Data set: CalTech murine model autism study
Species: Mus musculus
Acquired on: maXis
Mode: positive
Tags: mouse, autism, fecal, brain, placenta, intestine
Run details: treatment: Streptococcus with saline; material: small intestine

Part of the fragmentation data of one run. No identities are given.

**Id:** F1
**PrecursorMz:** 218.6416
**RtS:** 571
> 216.140/0.091
> 207.133/1.000
> 199.227/0.044
> 199.157/0.052
> 198.794/0.057
> 198.185/0.059
> 198.131/0.052
> 180.187/0.053
> 167.025/0.495
> 163.995/0.062
> 149.012/0.662
> 135.115/0.091
> 131.002/0.317
> 125.138/0.068
> 112.988/0.044
> 111.117/0.043
> 97.102/0.050
> 95.086/0.190

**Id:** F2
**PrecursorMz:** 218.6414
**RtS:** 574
> 217.122/0.077
> 217.100/0.077
> 216.141/0.216
> 208.135/0.079
> 207.135/1.000
> 207.100/0.075
> 198.114/0.062
> 167.021/0.440
> 150.015/0.079
> 149.013/0.665
> 137.014/0.075
> 135.114/0.104
> 131.001/0.573
> 121.102/0.108
> 111.084/0.062
> 95.084/0.062
> 83.085/0.064
> 79.053/0.079

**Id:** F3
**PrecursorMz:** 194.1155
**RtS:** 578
> 194.117/1.000
> 190.992/0.093
> 190.077/0.126
> 169.071/0.051
> 163.984/0.149
> 157.007/0.130
> 137.182/0.070
> 136.118/0.051
> 135.045/0.181
> 79.051/0.130

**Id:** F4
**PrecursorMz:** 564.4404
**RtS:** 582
> 564.443/1.000
> 561.388/0.052
> 561.315/0.062
> 542.036/0.042
> 496.275/0.036
> 440.151/0.034
> 426.826/0.047
> 408.235/0.038
> 357.230/0.043
> 335.187/0.036
> 301.698/0.038
> 301.154/0.047
> 278.185/0.034
> 248.920/0.041
> 184.076/0.388
> 166.062/0.052
> 125.001/0.153
> 104.106/0.568

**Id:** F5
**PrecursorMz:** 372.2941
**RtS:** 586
> 372.293/1.000
> 362.252/0.089
> 348.997/0.070
> 347.357/0.061
> 335.252/0.056
> 328.289/0.082
> 327.272/0.056
> 326.294/0.122
> 325.714/0.157
> 283.250/0.077
> 268.298/0.204
> 268.263/0.066
> 268.222/0.056
> 259.151/0.054
> 116.049/0.075
> 109.098/0.054
> 89.007/0.059
> 83.083/0.073

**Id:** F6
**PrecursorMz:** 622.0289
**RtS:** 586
> 622.028/1.000
> 620.375/0.029
> 575.917/0.036
> 558.007/0.066
> 540.021/0.101
> 519.017/0.030
> 455.997/0.072
> 413.975/0.031
> 411.991/0.058
> 393.970/0.079
> 288.928/0.046
> 287.951/0.078
> 274.931/0.044
> 269.999/0.028
> 269.932/0.038
> 268.923/0.034
> 247.935/0.076
> 161.079/0.029

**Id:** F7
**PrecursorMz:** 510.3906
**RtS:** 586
> 510.395/1.000
> 508.376/0.259
> 478.331/0.079
> 469.132/0.082
> 468.357/0.120
> 467.353/0.294
> 449.118/0.082
> 391.781/0.068
> 354.381/0.090
> 351.357/0.071
> 337.371/0.169
> 336.365/0.101
> 325.230/0.079
> 314.216/0.079
> 248.103/0.104
> 242.864/0.068
> 169.909/0.076
> 142.021/0.095

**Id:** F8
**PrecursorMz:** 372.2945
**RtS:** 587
> 372.290/1.000
> 362.769/0.100
> 350.184/0.104
> 332.853/0.096
> 326.302/0.225
> 326.286/0.221
> 311.194/0.096
> 285.841/0.088
> 278.934/0.092
> 268.321/0.100
> 268.298/0.088
> 264.271/0.149
> 203.032/0.112
> 201.078/0.177
> 194.909/0.092
> 101.061/0.104
> 95.084/0.120
> 83.085/0.349

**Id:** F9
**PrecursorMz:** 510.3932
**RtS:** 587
> 510.398/1.000
> 508.371/0.936
> 508.328/0.173
> 504.343/0.134
> 503.239/0.124
> 444.539/0.124
> 443.122/0.134
> 407.461/0.158
> 354.373/0.337
> 338.379/0.183
> 336.367/0.361
> 311.207/0.178
> 270.098/0.149
> 220.937/0.139
> 100.114/0.144
> 90.974/0.129
> 89.060/0.129
> 75.042/0.262

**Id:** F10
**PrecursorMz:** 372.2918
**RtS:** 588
> 372.293/1.000
> 363.820/0.100
> 362.764/0.075
> 335.177/0.068
> 331.264/0.129
> 326.293/0.154
> 306.893/0.111
> 296.703/0.100
> 283.241/0.068
> 268.300/0.097
> 268.279/0.079
> 257.157/0.115
> 254.832/0.082
> 242.070/0.079
> 238.096/0.158
> 184.076/0.079
> 143.039/0.086
> 81.067/0.100

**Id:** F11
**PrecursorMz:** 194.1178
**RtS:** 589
> 194.119/1.000
> 191.120/0.212
> 184.999/0.157
> 182.115/0.194
> 182.098/0.106
> 154.967/0.103
> 147.084/0.106
> 144.047/0.095
> 139.019/0.066
> 135.116/0.062
> 135.044/0.179
> 127.935/0.110
> 116.962/0.114
> 97.102/0.062

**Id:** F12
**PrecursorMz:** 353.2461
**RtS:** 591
> 353.244/1.000
> 351.224/0.153
> 343.286/0.115
> 331.288/0.098
> 331.266/0.071
> 315.254/0.066
> 315.226/0.107
> 297.206/0.060
> 296.220/0.082
> 291.896/0.063
> 264.272/0.219
> 245.229/0.063
> 200.900/0.079
> 184.073/0.402
> 174.989/0.057
> 147.069/0.076
> 135.118/0.172
> 91.053/0.107
